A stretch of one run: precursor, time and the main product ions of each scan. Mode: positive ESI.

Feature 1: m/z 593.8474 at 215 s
80.0558/7|87.0451/12|89.0599/87|124.0817/11|133.0873/100|166.0912/16|175.0988/10|177.1131/48|188.1006/9|199.1262/13|210.1174/9|221.1397/22|232.1291/15|239.1465/8|254.1472/12|265.1677/15|276.1619/7|340.2182/7|569.3108/8|590.8750/12|591.3631/10|591.8740/9.

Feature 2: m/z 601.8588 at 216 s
87.0460/14|89.0609/69|102.0687/10|133.0872/100|155.1004/10|177.1125/53|199.1244/15|210.1174/10|221.1381/35|243.1533/10|254.1439/15|265.1650/17|276.1582/12|590.8682/35|591.3654/18|591.8741/10|593.3464/46|593.8433/30|594.3515/10|599.3804/19|599.8842/21|601.8589/82.

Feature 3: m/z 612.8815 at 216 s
87.0448/12|89.0609/75|133.0856/100|155.1013/8|166.0901/7|177.1144/36|178.1165/8|188.1035/12|199.1233/8|210.1170/8|221.1388/23|232.1273/7|243.1519/18|254.1448/12|265.1632/10|295.6931/7|309.1926/13|317.7026/8|468.2485/8|593.3318/11|611.3270/52|612.8818/19.

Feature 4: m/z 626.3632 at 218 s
80.0563/11|87.0461/14|89.0606/41|102.0685/16|117.0927/8|124.0797/11|133.0871/100|155.1010/12|177.1130/46|199.1256/23|221.1393/17|243.1559/14|254.1436/12|265.1697/14|456.9871/8|615.3594/23|615.8589/21|623.0330/99|623.3410/17|623.8694/51|624.0389/26|624.3763/35.

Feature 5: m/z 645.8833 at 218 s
89.0605/84|133.0870/86|144.0780/13|177.1131/59|188.1084/7|221.1412/15|232.1319/13|254.1462/9|265.1665/14|283.1787/10|634.8954/46|635.3965/24|635.9000/22|636.3956/10|637.3739/42|637.8753/30|638.3903/16|639.3676/10|643.4086/68|643.9056/31|644.0209/9|645.8855/100.

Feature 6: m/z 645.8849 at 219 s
87.0440/5|89.0606/45|131.0679/5|133.0872/44|177.1133/32|210.1188/8|221.1405/11|243.1530/8|254.1428/7|265.1682/6|276.1626/4|339.7208/4|626.3765/6|634.8956/35|635.3972/21|635.8944/15|637.3721/37|637.8742/20|638.3757/11|643.4082/36|643.9087/41|645.8832/100.

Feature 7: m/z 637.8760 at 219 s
87.0444/14|89.0612/58|133.0873/100|134.0890/8|144.0784/18|166.0921/20|177.1143/48|188.1026/16|199.1254/9|210.1151/20|221.1399/22|232.1310/15|243.1540/10|252.1668/12|254.1509/13|265.1648/23|276.1547/16|295.6936/11|626.3855/9|634.8953/15|635.4044/10|635.9085/11.

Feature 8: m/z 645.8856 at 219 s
89.0605/48|102.0683/7|133.0871/81|134.0897/7|166.0903/10|177.1135/36|188.1043/7|199.1254/15|221.1405/23|232.1303/10|243.1519/13|265.1635/13|309.1966/8|634.8950/32|635.3966/24|636.4019/8|637.3747/22|637.8767/19|643.4073/56|643.9129/32|643.9994/9|645.8862/100.

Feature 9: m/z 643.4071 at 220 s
89.0603/94|124.0824/12|131.0720/17|133.0869/100|134.0910/20|166.0971/12|175.0997/11|177.1132/31|210.1265/13|221.1374/36|254.1450/12|353.2154/21|593.3566/11|626.3738/15|626.8817/12|634.8929/42|635.3998/49|635.9465/11|637.3688/43|638.3802/19|641.3527/11|643.4111/59.

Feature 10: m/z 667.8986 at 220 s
89.0604/46|133.0876/45|144.0796/8|166.0958/9|177.1125/26|199.1220/6|221.1382/8|232.1350/5|254.1490/5|298.1693/6|309.1864/6|648.3995/6|656.3665/5|656.9111/33|657.4099/23|657.9164/7|659.3820/26|659.8775/15|660.3962/13|665.4212/78|665.9247/33|667.8970/100.

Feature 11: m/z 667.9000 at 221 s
87.0465/10|89.0603/76|124.0828/12|131.0729/13|133.0867/97|144.0772/15|146.0926/9|177.1138/55|199.1268/15|221.1408/28|243.1520/10|254.1413/17|265.1673/36|656.9078/29|657.4074/36|657.9120/12|659.3808/25|659.8889/15|660.3893/11|665.4205/75|665.9219/39|667.8995/100.

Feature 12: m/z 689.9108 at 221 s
89.0601/40|124.0800/9|133.0875/47|144.0783/18|166.0927/10|177.1140/33|221.1383/13|251.0812/9|254.1449/10|276.1498/14|309.1952/9|320.1833/12|397.2300/10|670.4102/14|678.9212/34|679.4229/21|681.4114/11|681.9033/18|687.4329/51|687.9410/41|688.3687/9|689.9133/100.

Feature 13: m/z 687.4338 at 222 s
87.0438/18|89.0613/37|102.0700/10|103.0414/8|119.0934/7|133.0870/55|134.0917/8|144.0789/19|175.0965/9|177.1141/23|257.0883/7|295.6938/19|408.7314/9|435.2434/7|450.8031/8|461.9946/7|612.8807/11|678.9198/68|679.4136/14|681.3940/24|681.8981/11|687.4350/100.

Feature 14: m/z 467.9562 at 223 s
80.0560/26|89.0607/62|102.0681/21|124.0812/10|133.0871/100|144.0789/21|146.0938/12|155.1023/17|166.0911/18|168.1088/12|173.0833/8|177.1151/51|188.1049/29|189.1106/11|199.1273/22|210.1178/16|215.1288/60|221.1411/25|232.1351/11|243.1545/18|347.2086/8|435.2583/23.

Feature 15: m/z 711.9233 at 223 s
87.0473/9|89.0612/30|131.0741/7|133.0862/30|139.0771/7|144.0766/10|166.0889/9|177.1173/21|188.1048/7|210.1217/11|221.1397/20|415.2545/7|700.9337/25|701.4406/27|702.4376/9|702.4772/6|703.4166/24|703.8998/14|709.4534/75|709.8399/6|709.9554/43|711.9283/100.

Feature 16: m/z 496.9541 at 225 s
87.0429/13|89.0609/66|102.0694/19|124.0793/11|133.0875/100|144.0765/43|155.1000/18|166.0876/28|175.0956/11|177.1117/60|181.0362/16|188.1061/12|210.1195/40|221.1357/28|232.1309/24|233.0712/16|263.1390/14|271.1370/11|276.1545/14|375.2214/11|484.9531/14|494.2473/12.

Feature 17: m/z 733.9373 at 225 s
87.0462/22|89.0608/35|97.0659/14|133.0870/43|144.0789/30|166.0925/30|177.1161/29|215.1208/16|221.1386/21|232.1326/16|241.1406/17|265.1653/17|309.7105/20|539.1998/25|701.4385/18|713.9674/18|722.9442/79|723.4542/21|725.4173/24|731.4538/100|731.9573/70|733.9393/93.

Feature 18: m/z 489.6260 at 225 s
83.0510/10|89.0600/99|102.0671/12|124.0799/17|133.0855/100|144.0795/27|155.1007/12|166.0918/58|174.0751/13|175.0958/17|177.1134/56|188.1032/22|199.1264/28|210.1153/23|219.1100/19|221.1381/43|232.1305/10|254.1445/10|276.1509/9|353.2152/10|437.2402/9|458.2847/11.

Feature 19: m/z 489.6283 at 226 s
80.0558/10|87.0452/7|89.0605/71|102.0685/19|117.0969/5|124.0816/24|133.0869/100|134.0905/7|144.0786/11|146.0934/19|155.1004/24|164.1066/10|166.0918/14|168.1095/10|175.0980/7|177.1132/68|188.1035/4|199.1274/12|221.1391/13|239.1505/5|257.8116/6|265.1635/9.

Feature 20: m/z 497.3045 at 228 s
80.0542/15|89.0611/75|102.0680/13|111.0770/21|124.0805/26|131.0717/16|133.0860/100|144.0731/14|166.0935/12|168.1067/16|175.0970/22|177.1135/73|188.1053/14|199.1243/17|215.1297/92|221.1405/45|232.1287/12|265.1677/12|276.1621/18|347.2078/18|479.2792/32|480.2739/17.

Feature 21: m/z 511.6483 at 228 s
89.0609/100|102.0684/19|132.0738/11|133.0869/100|144.0777/24|146.0951/28|155.0989/11|166.0931/25|168.1038/11|177.1108/59|188.1056/26|199.1250/11|210.1205/13|215.1296/75|221.1412/55|232.1303/9|233.7896/9|254.1434/24|259.1524/13|265.1648/11|479.2781/26|497.3018/16.

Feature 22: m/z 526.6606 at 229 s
89.0614/80|102.0687/32|117.0935/13|124.0829/28|133.0864/100|144.0794/27|155.0957/13|166.0918/23|168.1053/9|177.1132/82|188.1039/46|199.1272/21|208.1388/13|210.1160/22|215.1310/51|221.1404/35|222.1455/10|232.1273/11|254.1400/12|265.1651/13|309.1918/16|494.2614/9.

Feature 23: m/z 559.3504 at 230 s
89.0600/20|125.0982/5|133.0842/8|177.1144/15|197.1183/10|210.1180/7|215.1284/100|216.1298/9|259.1558/21|303.1795/11|347.2109/5|391.2328/4|393.2115/4|523.3117/23|524.3184/9|540.6331/4|541.3199/28|542.3243/8|556.3218/5|557.3062/19|557.6425/10|559.3553/15.

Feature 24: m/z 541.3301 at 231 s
80.0564/25|87.0466/23|89.0609/60|117.0909/10|124.0834/15|133.0873/100|144.0807/17|155.1010/10|166.0900/28|177.1141/62|188.1091/13|197.1192/11|199.1272/22|215.1296/64|216.1284/12|221.1394/48|222.1366/10|243.1519/18|254.1438/9|309.1773/10|331.1801/10|523.3097/25.

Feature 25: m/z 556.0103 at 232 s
80.0558/18|89.0609/100|102.0674/9|124.0795/20|133.0887/73|144.0788/9|155.1000/9|166.0902/14|177.1108/44|188.1070/21|197.1193/11|215.1292/67|221.1405/33|232.1361/14|243.1543/12|259.1548/16|265.1652/14|283.1723/9|309.1989/10|523.3197/10|541.3267/10|549.9724/10.

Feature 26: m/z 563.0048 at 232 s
87.0463/9|89.0611/100|90.0667/8|99.0426/8|102.0676/21|133.0867/97|144.0763/7|155.1022/16|159.1001/9|166.0908/18|173.0821/7|177.1131/70|188.1028/10|199.1305/13|221.1393/38|254.1449/20|265.1638/15|283.1815/13|325.1826/11|393.2115/13|533.3003/9|552.6509/9.

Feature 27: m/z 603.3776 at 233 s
89.0604/9|133.0837/8|177.1142/4|197.1178/8|215.1296/100|216.1316/17|241.1450/3|259.1547/15|285.1241/4|303.1407/5|303.1765/13|347.2065/8|348.2116/3|391.2368/4|479.2907/5|567.3376/22|568.3475/7|584.9918/4|585.3472/23|586.3561/7|601.3331/5|603.3828/28.

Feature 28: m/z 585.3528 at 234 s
89.0601/73|102.0688/31|117.0926/10|124.0839/38|131.0673/16|133.0871/100|144.0767/21|155.0996/24|166.0913/20|168.1110/10|177.1118/29|188.1095/11|199.1243/17|210.1194/19|215.1285/70|221.1447/16|232.1376/11|259.1523/12|567.3328/24|577.6810/18|579.6734/12|585.3453/32.

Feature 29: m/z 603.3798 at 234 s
89.0606/10|127.0812/6|133.0887/13|166.0886/5|177.1131/6|210.1232/5|215.1289/100|216.1332/13|217.1328/5|259.1566/18|276.1584/5|303.1833/24|419.2274/5|567.3441/15|568.3383/8|585.3558/16|586.3541/6|594.3416/8|600.3516/5|601.3296/13|601.6799/15|603.3792/28.

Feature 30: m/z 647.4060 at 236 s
89.0606/13|125.0991/7|133.0860/12|177.1132/7|197.1187/4|215.1286/100|216.1350/10|241.1430/9|242.1482/3|259.1553/16|303.1844/11|304.1910/4|347.2103/9|391.2308/4|463.2503/4|611.3680/11|613.3725/4|627.0465/3|629.3754/22|630.3792/4|637.2751/3|647.4048/19.

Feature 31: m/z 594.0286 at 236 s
80.0561/22|87.0464/23|89.0599/60|117.0890/14|124.0784/20|133.0879/100|155.0620/11|155.0985/20|177.1134/76|178.1182/15|190.1223/15|199.1281/41|210.1181/14|221.1386/42|250.8291/15|254.1503/11|283.1742/11|347.1654/11|386.2047/11|591.3312/12|591.6611/19|592.3753/12.

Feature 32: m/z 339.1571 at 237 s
150.0157/12|159.0336/7|169.1301/12|193.0520/9|195.1142/9|203.0228/9|215.0398/9|218.0106/8|233.0246/12|239.0639/8|243.0033/11|255.9904/9|257.1147/11|277.1466/8|281.1389/9|282.1434/9|291.0867/9|299.0143/8|321.2268/10|337.1119/9|337.1731/10|339.1555/100.

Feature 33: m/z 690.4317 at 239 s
89.0587/15|125.0947/6|125.1542/7|131.0769/7|133.0859/16|177.1143/12|184.1077/7|215.1289/100|216.1293/10|259.1516/27|275.1256/7|303.1779/19|324.0617/7|347.2119/13|391.2381/10|440.2309/7|496.9842/7|655.3798/8|673.4006/16|674.4182/9|687.1821/7|690.4321/96.

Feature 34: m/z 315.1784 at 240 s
115.0532/6|119.0870/11|151.1125/8|180.9886/7|187.0924/6|203.1366/6|212.0936/7|229.1349/31|230.1376/8|237.1510/7|255.1466/7|260.1139/8|261.1648/10|277.0185/7|277.1871/6|292.1565/8|299.1326/14|302.0536/8|310.2353/7|313.1040/7|313.2388/8|315.1772/100.

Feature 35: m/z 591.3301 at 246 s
89.0607/8|133.0858/16|175.0839/10|177.1123/7|185.1144/8|188.1017/9|199.1371/10|202.0284/8|216.1260/8|221.1420/10|265.1634/8|300.1427/14|310.1964/7|331.1805/8|419.2272/12|466.2238/19|469.0149/8|525.2878/8|546.9557/8|566.9680/8|589.2982/10|591.3342/100.

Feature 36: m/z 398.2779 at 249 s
108.0553/6|121.0633/8|133.9681/6|143.1076/100|144.1160/12|174.0937/7|180.0945/9|185.0472/6|185.9465/10|195.9567/7|213.0129/6|233.0116/9|237.1290/6|250.1825/6|302.9660/8|313.1483/8|339.1714/8|339.1919/7|372.2263/6|376.0042/11|381.2506/19|382.2455/7.

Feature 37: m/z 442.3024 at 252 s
89.0615/10|129.0571/3|133.0865/4|143.1077/100|144.1146/4|177.1160/5|181.0201/2|182.0925/3|184.1699/2|216.1355/2|262.1153/3|275.1958/3|293.7195/2|347.2442/2|395.4598/2|403.1146/2|425.2803/16|426.2849/5|430.1752/2|439.7326/3|440.2449/5|442.2996/18.

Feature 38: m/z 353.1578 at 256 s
74.9003/5|93.0688/6|137.0958/6|145.0985/5|151.1133/23|173.1028/6|182.9719/5|211.1303/9|217.0083/7|233.1170/5|235.1333/9|260.0807/5|293.1387/16|294.1823/6|295.1472/6|303.1797/5|331.1166/5|333.2053/5|351.1518/6|351.1826/8|351.2104/7|353.1615/100.

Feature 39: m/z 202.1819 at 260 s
136.9338/2|147.9655/3|156.1788/3|159.0860/4|167.0308/3|174.1562/4|174.1824/15|184.1671/9|202.1810/100.

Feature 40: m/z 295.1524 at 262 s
98.9789/7|107.0861/4|112.9931/6|121.0951/6|135.1141/5|142.0201/5|153.1247/6|168.8628/8|170.0830/11|213.1515/6|233.0757/8|234.1355/7|234.1652/9|235.1361/12|245.1322/7|258.1374/5|266.0568/6|277.1664/6|295.1533/100.

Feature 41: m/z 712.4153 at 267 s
87.0446/13|103.0428/10|119.0842/12|133.0848/11|161.0056/10|257.1815/9|304.2095/10|382.2863/10|464.1537/9|474.1525/9|477.0079/9|595.3195/11|599.8087/9|608.3237/10|680.3795/10|700.6005/10|706.0174/10|707.4129/11|709.3930/19|709.4423/10|710.9064/18|712.4118/100.

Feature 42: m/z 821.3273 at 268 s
183.1173/8|189.1674/9|225.0611/10|238.0768/9|270.9015/11|272.9720/15|402.8281/10|419.2481/9|447.2674/11|474.1617/10|518.1882/14|533.2487/9|536.2650/9|563.2748/8|664.7103/12|726.4764/9|765.5968/9|790.3168/10|816.9822/9|817.3782/9|819.3760/22|821.3232/100.

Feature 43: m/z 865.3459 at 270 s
132.0929/10|377.2157/11|385.0885/11|476.0664/9|555.9628/11|594.2389/11|658.3325/12|664.7660/10|675.2297/15|685.0348/9|688.7356/10|720.3979/12|721.3012/10|739.2522/10|768.4203/13|773.8322/10|783.8020/11|786.6616/10|833.7224/12|861.4003/15|863.4719/23|865.3405/100.

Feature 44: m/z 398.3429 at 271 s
103.0424/1|109.1009/1|115.9670/1|123.0831/1|145.1040/1|169.0896/1|177.1243/1|201.0098/1|217.1898/1|236.8766/1|255.2127/1|256.0679/1|262.2073/1|314.1435/1|320.2184/1|349.3116/1|354.1957/1|359.0030/1|373.1536/1|384.2272/1|396.3281/7|398.3440/100.

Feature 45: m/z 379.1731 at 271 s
91.0556/9|94.0715/7|95.0868/11|123.0803/8|137.1343/15|138.9743/7|145.0657/9|155.0405/10|169.1259/9|177.1261/12|195.0331/10|196.0805/10|227.1998/14|273.0599/7|319.1591/11|321.1660/9|344.2489/8|361.2986/12|370.0111/8|373.9145/8|377.2146/8|379.1717/100.

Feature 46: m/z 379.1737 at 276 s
79.0562/8|120.0820/4|121.1027/36|134.1102/4|135.1148/6|159.1120/5|175.0803/4|177.1282/12|181.1240/5|234.0957/4|237.1532/23|239.1474/4|241.1427/13|242.1445/4|259.1313/9|276.1158/4|301.1300/8|301.1619/32|319.1480/27|361.2811/5|377.1554/6|379.1730/100.

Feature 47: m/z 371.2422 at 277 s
121.0695/9|123.1169/10|133.1027/10|161.0617/12|177.1289/9|223.1342/10|234.7359/13|237.1746/12|247.9271/9|253.1926/9|259.0611/13|261.1115/15|264.8067/12|286.9917/11|329.0954/12|339.9972/11|341.2114/10|347.0036/9|367.3967/9|369.1873/24|369.2268/17|371.2409/100.

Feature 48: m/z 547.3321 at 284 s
121.0984/9|133.0810/12|134.0615/9|168.1064/9|177.1153/16|227.1722/9|251.1346/9|255.1513/16|256.1535/10|304.1454/14|321.2429/9|332.1750/13|387.2173/10|398.3169/13|420.2086/10|420.2403/9|422.2422/37|461.2249/9|502.5446/11|544.3554/10|545.3336/100|547.3256/87.

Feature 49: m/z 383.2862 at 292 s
133.0856/3|171.1389/100|172.1424/10|365.2535/12|366.2558/4|381.1914/3.

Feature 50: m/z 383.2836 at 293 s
171.1396/100|172.1425/15|365.2532/11|366.2555/2.

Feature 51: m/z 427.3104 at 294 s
89.0602/3|171.1388/100|172.1423/13|409.2798/15|410.2835/5|427.3089/3.

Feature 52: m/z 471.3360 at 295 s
89.0606/2|133.0864/4|171.1389/100|172.1428/11|453.3065/17|454.3123/6|471.3372/5.

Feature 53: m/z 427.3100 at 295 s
89.0603/2|171.1390/100|172.1424/14|409.2792/16|410.2895/4|427.3073/2.

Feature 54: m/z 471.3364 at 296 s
89.0613/2|133.0859/3|171.1390/100|172.1431/11|453.3062/17|454.3086/6|471.3357/4.

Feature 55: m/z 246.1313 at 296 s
91.0568/7|119.0002/4|124.0911/14|161.0718/12|163.0292/23|171.1388/6|181.0387/12|182.1892/6|183.0816/12|186.1437/5|186.9673/6|189.0423/13|199.2286/5|207.0601/11|215.1158/6|231.0641/5|233.0807/14|246.1303/100.

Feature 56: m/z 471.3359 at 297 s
89.0604/4|133.0862/3|171.1388/100|172.1422/12|453.3060/18|454.3081/5|471.3336/5.

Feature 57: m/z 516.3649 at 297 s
89.0603/4|133.0860/5|171.1388/100|172.1421/11|497.3323/21|498.3341/6|514.3589/25.

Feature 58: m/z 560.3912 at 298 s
89.0608/5|133.0867/5|171.1388/100|172.1425/11|177.1129/2|541.3579/19|542.3600/5|558.3850/40|560.3911/3.

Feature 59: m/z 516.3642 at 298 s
89.0606/4|133.0862/4|171.1389/100|172.1420/11|177.1125/2|497.3314/20|498.3349/6|514.3589/27|516.3635/2.

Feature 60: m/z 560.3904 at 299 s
89.0605/4|133.0865/5|171.1388/100|172.1421/12|177.1127/3|541.3597/21|542.3615/5|558.3849/45|560.3885/3.

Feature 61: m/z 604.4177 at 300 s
89.0604/6|133.0869/7|171.1389/100|172.1422/9|177.1137/3|585.3856/17|586.3855/6|602.4117/53|604.4179/4.

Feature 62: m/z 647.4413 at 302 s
89.0611/7|133.0867/6|171.1392/100|172.1427/11|177.1118/3|629.4117/11|630.4127/4|647.4426/16.

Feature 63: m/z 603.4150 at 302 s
89.0601/6|133.0878/3|171.1392/100|172.1433/9|215.1648/2|585.3861/17|586.3907/6|603.4139/16.

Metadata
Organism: Homo sapiens
Acquired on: maXis
Study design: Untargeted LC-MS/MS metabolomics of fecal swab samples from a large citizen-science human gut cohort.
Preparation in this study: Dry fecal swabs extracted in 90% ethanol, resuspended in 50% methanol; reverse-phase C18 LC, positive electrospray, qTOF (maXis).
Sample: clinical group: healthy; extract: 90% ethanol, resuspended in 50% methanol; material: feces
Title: AmericanGut3K dataset
Keywords: Fecal
